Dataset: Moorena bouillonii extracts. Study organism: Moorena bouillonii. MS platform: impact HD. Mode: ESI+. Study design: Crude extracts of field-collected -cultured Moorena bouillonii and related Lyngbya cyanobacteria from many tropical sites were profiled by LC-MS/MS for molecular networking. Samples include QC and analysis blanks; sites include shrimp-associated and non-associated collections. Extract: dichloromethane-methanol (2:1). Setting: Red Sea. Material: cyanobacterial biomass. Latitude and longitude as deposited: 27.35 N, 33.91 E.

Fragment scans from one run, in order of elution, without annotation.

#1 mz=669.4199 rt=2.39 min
622.0295 30
669.4194 999

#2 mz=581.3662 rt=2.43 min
558.0204 35
581.3656 999

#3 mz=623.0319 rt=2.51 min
331.9435 101
393.9632 169
413.9709 116
415.9663 121
455.9829 175
475.9896 193
477.9853 328
540.0040 842
558.0150 292
623.0317 999

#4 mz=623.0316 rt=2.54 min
393.9635 225
413.9707 143
415.9664 124
455.9827 194
475.9899 203
477.9856 359
540.0038 924
541.0068 107
558.0150 311
623.0318 999

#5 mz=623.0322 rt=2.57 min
331.9439 106
393.9646 225
413.9709 130
415.9672 122
455.9823 186
475.9894 206
477.9860 347
540.0042 912
558.0159 282
623.0319 999

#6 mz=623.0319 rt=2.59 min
331.9440 116
393.9638 215
413.9706 133
415.9660 132
455.9831 180
475.9895 212
477.9856 369
540.0040 951
558.0150 299
623.0317 999

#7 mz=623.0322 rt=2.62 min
331.9438 113
393.9637 218
413.9707 128
415.9655 113
455.9828 181
475.9898 204
477.9850 336
540.0041 933
558.0148 308
623.0315 999

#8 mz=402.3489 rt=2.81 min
115.9329 108
133.9440 52
151.9567 18
164.9632 15
229.9025 14
283.2505 999
284.2522 160
285.2529 35
400.2747 43
402.3501 73

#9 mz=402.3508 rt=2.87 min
115.9325 112
133.9456 61
151.9557 18
200.1458 20
247.9210 20
283.2508 999
284.2551 202
351.9456 18
400.2735 60
402.3466 51

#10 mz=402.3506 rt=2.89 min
115.9323 172
130.0992 33
133.9454 126
164.9635 26
283.2506 999
284.2554 215
331.9479 23
393.9594 32
400.2770 78
402.3485 50

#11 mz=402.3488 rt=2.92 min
115.9323 164
133.9440 101
164.9634 33
166.0390 29
247.9167 41
283.2496 999
284.2531 222
285.2611 31
400.2762 70
402.3472 72

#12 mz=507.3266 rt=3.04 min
358.1495 74
374.1781 46
376.1573 89
414.1370 75
418.1688 173
419.1729 48
474.1602 124
475.1596 50
507.3266 999

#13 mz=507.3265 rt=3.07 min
316.1305 26
358.1454 39
374.1854 35
376.1542 33
414.1392 57
418.1725 112
419.1759 51
474.1682 121
475.1669 57
507.3268 999

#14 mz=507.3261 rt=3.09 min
191.1218 25
358.1467 52
374.1760 27
376.1563 40
414.1414 34
418.1703 147
419.1740 30
474.1616 139
475.1628 41
507.3251 999

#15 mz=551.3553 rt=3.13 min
134.0718 33
162.0681 49
190.0682 40
425.2075 14
551.3531 999

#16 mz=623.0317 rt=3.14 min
331.9437 110
393.9637 211
413.9700 130
415.9670 123
455.9824 180
475.9899 205
477.9855 335
540.0040 903
558.0150 309
623.0311 999

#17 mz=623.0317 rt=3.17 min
393.9642 198
413.9706 144
415.9670 128
455.9828 191
475.9903 224
477.9859 371
540.0040 955
541.0056 115
558.0147 289
623.0320 999

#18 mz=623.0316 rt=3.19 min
331.9442 126
393.9637 232
413.9705 153
415.9668 145
455.9825 198
475.9897 220
477.9852 392
540.0034 970
558.0146 310
623.0317 999

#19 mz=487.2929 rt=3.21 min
121.0380 44
263.0324 446
264.0340 54
319.0994 779
320.1037 161
375.1632 999
376.1672 231
377.1634 56
431.2274 101

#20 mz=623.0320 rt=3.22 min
393.9636 210
413.9696 128
415.9662 123
455.9829 168
475.9893 210
477.9856 342
540.0038 860
541.0072 104
558.0154 289
623.0317 999

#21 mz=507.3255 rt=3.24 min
319.1130 44
375.1595 51
418.1716 38
431.2325 32
453.2113 39
507.3267 999

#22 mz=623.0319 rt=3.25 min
331.9440 119
393.9634 205
413.9713 131
415.9662 129
455.9818 182
475.9899 201
477.9853 363
540.0035 903
558.0151 293
623.0317 999

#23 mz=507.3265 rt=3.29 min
381.1758 55
507.3244 999

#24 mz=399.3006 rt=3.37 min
115.9317 193
133.9444 146
287.9355 54
295.9630 57
331.9395 51
393.9745 43
399.3008 999

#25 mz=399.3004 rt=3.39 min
72.9042 51
115.9326 208
133.9446 88
151.9576 38
391.9667 40
399.3012 999

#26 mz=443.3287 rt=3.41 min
345.1630 34
443.3291 999

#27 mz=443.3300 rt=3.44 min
149.1088 41
443.3258 999

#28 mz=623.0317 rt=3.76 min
393.9641 207
413.9707 132
415.9666 123
455.9836 177
475.9901 221
477.9854 349
540.0046 904
541.0068 115
558.0160 309
623.0325 999

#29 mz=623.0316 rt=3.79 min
331.9441 110
393.9640 185
413.9703 126
415.9658 111
455.9824 170
475.9896 179
477.9849 345
540.0040 845
558.0146 277
623.0312 999

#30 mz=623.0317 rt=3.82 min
331.9437 117
393.9636 214
413.9701 133
415.9652 117
455.9830 194
475.9890 199
477.9856 361
540.0038 903
558.0146 281
623.0317 999
